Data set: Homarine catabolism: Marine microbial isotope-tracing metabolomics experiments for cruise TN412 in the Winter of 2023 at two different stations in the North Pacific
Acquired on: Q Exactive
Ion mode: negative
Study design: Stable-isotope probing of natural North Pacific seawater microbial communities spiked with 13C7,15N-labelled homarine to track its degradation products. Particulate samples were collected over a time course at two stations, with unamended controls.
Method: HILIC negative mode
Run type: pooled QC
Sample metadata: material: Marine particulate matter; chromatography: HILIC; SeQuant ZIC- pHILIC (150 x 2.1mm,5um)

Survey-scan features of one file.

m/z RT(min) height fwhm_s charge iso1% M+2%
82.029 20.06 1.1e5 14 - - -
145.051 20.06 9.2e4 11 - - -
81.045 20.06 7.9e4 18 - - -
93.008 20.06 4.8e4 25 - - -
113.035 20.06 3.1e4 10 - - -
113.023 20.06 3.0e4 8 - - -
132.056 20.07 1.8e5 10 - - -
131.035 20.07 7.3e4 19 - - -
171.067 20.07 6.2e4 13 - - -
61.005 20.07 5.8e4 9 - - -
111.055 20.07 5.2e4 9 - - -
189.078 20.07 4.9e4 9 - - -
87.019 20.07 4.6e4 7 - - -
149.046 20.07 4.2e4 9 - - -
139.050 20.07 2.9e4 9 - - -
136.051 20.10 9.7e4 23 - - -
122.035 20.10 8.2e4 16 - - -
120.056 20.10 7.7e4 10 - - -
138.066 20.10 3.5e4 9 - - -
92.024 20.12 1.3e5 15 - - -
228.932 20.12 9.6e4 42 - - -
163.062 20.12 9.5e4 11 - - -
110.035 20.12 7.1e4 19 - - -
130.040 20.12 6.6e4 18 - - -
150.066 20.12 5.9e4 19 - - -
108.019 20.12 5.5e4 11 - - -
157.051 20.12 5.4e4 11 - - -
212.877 20.12 4.6e4 26 - - -
159.067 20.12 4.2e4 10 - - -
102.055 20.13 4.9e4 57 - - -
91.029 20.18 2.1e5 17 - - -
132.056 20.18 1.9e5 3 - - -
123.055 20.18 8.7e4 21 - - -
121.051 20.18 8.2e4 12 - - -
125.035 20.18 5.3e4 9 - - -
133.051 20.18 4.9e4 24 - - -
96.008 20.18 4.4e4 16 - - -
78.918 20.18 3.3e4 19 - - -
117.928 20.20 3.5e4 7 - - -
228.070 20.23 4.3e4 21 - - -
146.024 20.23 4.2e4 63 - - -
140.965 20.23 4.1e4 38 - - -
283.629 20.24 4.3e4 48 - - -
98.966 20.24 4.1e4 32 - - -
254.944 20.24 4.0e4 35 - - -
99.044 20.24 3.5e4 11 - - -
95.024 20.26 8.6e4 20 - - -
180.958 20.28 4.4e4 141 - - -
144.975 20.29 3.8e4 10 - - -
72.008 20.29 3.7e4 29 - - -
61.115 20.31 2.1e5 68 - - -
80.916 20.32 6.0e4 32 - - -
90.009 20.32 4.0e4 38 - - -
61.027 20.34 6.8e4 17 - - -
143.070 20.36 4.0e4 25 - - -
140.965 20.36 3.8e4 8 - - -
117.928 20.36 3.7e4 17 - - -
151.039 20.36 3.7e4 15 - - -
61.004 20.40 8.0e4 9 - - -
328.925 20.40 3.2e4 15 - - -
61.036 20.42 9.4e4 27 - - -
146.024 20.42 4.6e4 152 - - -
61.017 20.43 8.9e4 13 - - -
198.966 20.47 3.3e4 4 - - -
68.013 20.48 1.9e5 7 - - -
148.051 20.48 1.3e5 4 - - -
163.062 20.48 1.1e5 9 - - -
86.024 20.48 1.0e5 6 - - -
81.045 20.48 1.0e5 7 - - -
82.040 20.48 8.2e4 6 - - -
114.019 20.48 3.7e4 19 - - -
78.918 20.51 2.9e4 16 - - -
284.268 20.53 3.1e4 9 - - -
157.011 20.56 4.6e4 132 - - -
260.937 20.58 4.8e4 20 - - -
228.070 20.59 3.8e4 9 - - -
157.086 20.61 2.5e4 12 - - -
214.080 20.62 1.6e5 29 - - -
92.024 20.62 6.0e4 13 - - -
61.027 20.62 5.9e4 5 - - -
132.056 20.62 5.4e4 9 - - -
199.170 20.62 4.4e4 58 - - -
148.051 20.62 4.2e4 10 - - -
226.906 20.62 3.0e4 25 - - -
78.958 20.62 2.9e4 16 - - -
224.930 20.62 2.9e4 15 - - -
71.013 20.65 4.9e4 8 - - -
212.018 20.65 4.3e4 65 - - -
337.906 20.65 3.4e4 13 - - -
115.003 20.65 2.6e4 8 - - -
61.017 20.67 6.1e4 12 - - -
237.124 20.67 3.4e4 8 - - -
87.019 20.67 2.9e4 8 - - -
151.039 20.69 3.9e4 11 - - -
143.071 20.69 3.7e4 26 - - -
276.901 20.72 3.2e4 8 - - -
141.001 20.75 1.1e5 106 - - -
198.966 20.78 3.0e4 22 - - -
76.981 20.78 2.6e4 7 - - -
120.988 20.81 3.0e4 8 - - -
228.940 20.83 4.4e4 8 - - -
212.877 20.86 3.8e4 27 - - -
268.921 20.86 2.6e4 9 - - -
98.966 20.87 3.5e4 8 - - -
111.936 20.87 2.7e4 21 - - -
61.002 20.91 8.0e4 9 - - -
212.016 20.91 3.9e4 5 - - -
78.918 20.91 3.8e4 11 - - -
178.975 20.91 3.4e4 8 - - -
237.124 20.92 3.3e4 19 - - -
132.056 20.94 9.7e4 5 - - -
139.937 20.94 4.9e4 42 - - -
276.901 20.95 3.8e4 21 - - -
61.009 20.95 3.7e4 13 - - -
80.916 20.95 3.4e4 6 - - -
328.925 21.00 3.7e4 11 - - -
122.035 21.03 7.5e4 13 - - -
157.051 21.03 4.5e4 12 - - -
124.051 21.03 3.1e4 8 - - -
61.027 21.05 8.1e4 25 - - -
61.005 21.05 5.2e4 15 - - -
260.936 21.05 3.3e4 10 - - -
300.905 21.05 3.2e4 5 - - -
143.107 21.06 1.5e5 47 - - -
256.236 21.06 4.5e4 26 - - -
283.629 21.06 4.0e4 11 - - -
98.966 21.06 3.3e4 14 - - -
72.008 21.06 3.1e4 6 - - -
95.979 21.06 2.9e4 23 - - -
228.940 21.06 2.7e4 13 - - -
96.008 21.08 3.8e4 8 - - -
144.975 21.08 3.2e4 18 - - -
114.019 21.08 2.5e4 9 - - -
159.067 21.09 3.8e4 8 - - -
94.029 21.09 3.7e4 15 - - -
96.996 21.09 3.1e4 10 - - -
226.905 21.09 2.8e4 27 - - -
84.008 21.13 5.5e4 115 - - -
93.008 21.13 4.6e4 34 - - -
132.056 21.14 1.8e5 10 - - -
120.056 21.14 1.2e5 4 - - -
145.051 21.14 1.2e5 7 - - -
68.013 21.14 1.2e5 12 - - -
92.024 21.14 9.5e4 18 - - -
163.062 21.14 8.6e4 4 - - -
74.993 21.14 8.6e4 153 - - -
82.029 21.14 7.8e4 23 - - -
130.040 21.14 7.3e4 4 - - -
81.045 21.14 6.8e4 12 - - -
105.045 21.14 6.8e4 29 - - -
134.035 21.14 6.7e4 7 - - -
121.051 21.14 6.5e4 17 - - -
95.024 21.14 6.4e4 16 - - -
150.066 21.14 6.2e4 18 - - -
107.024 21.14 6.0e4 15 - - -
118.040 21.14 5.9e4 13 - - -
171.067 21.14 5.9e4 8 - - -
123.055 21.14 5.2e4 13 - - -
175.062 21.14 4.7e4 8 - - -
82.040 21.14 4.0e4 17 - - -
137.035 21.14 3.7e4 13 - - -
143.071 21.14 3.3e4 13 - - -
228.070 21.14 2.9e4 11 - - -
198.966 21.16 4.3e4 39 - - -
156.939 21.16 4.3e4 27 - - -
300.905 21.17 4.1e4 13 - - -
211.277 21.17 4.0e4 20 - - -
151.039 21.19 3.7e4 34 - - -
141.001 21.20 9.0e4 19 - - -
124.061 21.20 2.9e4 8 - - -
198.954 21.22 3.7e4 29 - - -
314.886 21.22 2.7e4 4 - - -
107.035 21.24 2.0e5 6 - - -
111.019 21.24 4.3e4 12 - - -
71.013 21.24 4.1e4 42 - - -
121.040 21.24 3.5e4 10 - - -
114.935 21.25 2.8e4 11 - - -
96.008 21.25 2.2e4 9 - - -
131.035 21.27 2.9e4 8 - - -
184.937 21.28 1.8e5 169 - - -
141.000 21.28 8.7e4 12 - - -
132.056 21.33 1.2e5 6 - - -
118.040 21.33 3.8e4 8 - - -
61.027 21.35 7.4e4 20 - - -
120.988 21.35 4.4e4 21 - - -
95.979 21.35 2.8e4 15 - - -
224.930 21.35 2.7e4 7 - - -
212.017 21.38 4.1e4 17 - - -
143.071 21.38 3.4e4 27 - - -
290.902 21.38 2.3e4 7 - - -
80.011 21.39 4.0e4 52 - - -
136.948 21.42 3.7e4 26 - - -
337.906 21.42 3.3e4 16 - - -
122.035 21.42 2.7e4 7 - - -
164.983 21.42 2.4e4 8 - - -
276.901 21.46 3.4e4 23 - - -
137.035 21.46 3.3e4 7 - - -
169.098 21.47 5.2e4 40 - - -
121.051 21.49 8.7e4 8 - - -
120.056 21.49 7.5e4 12 - - -
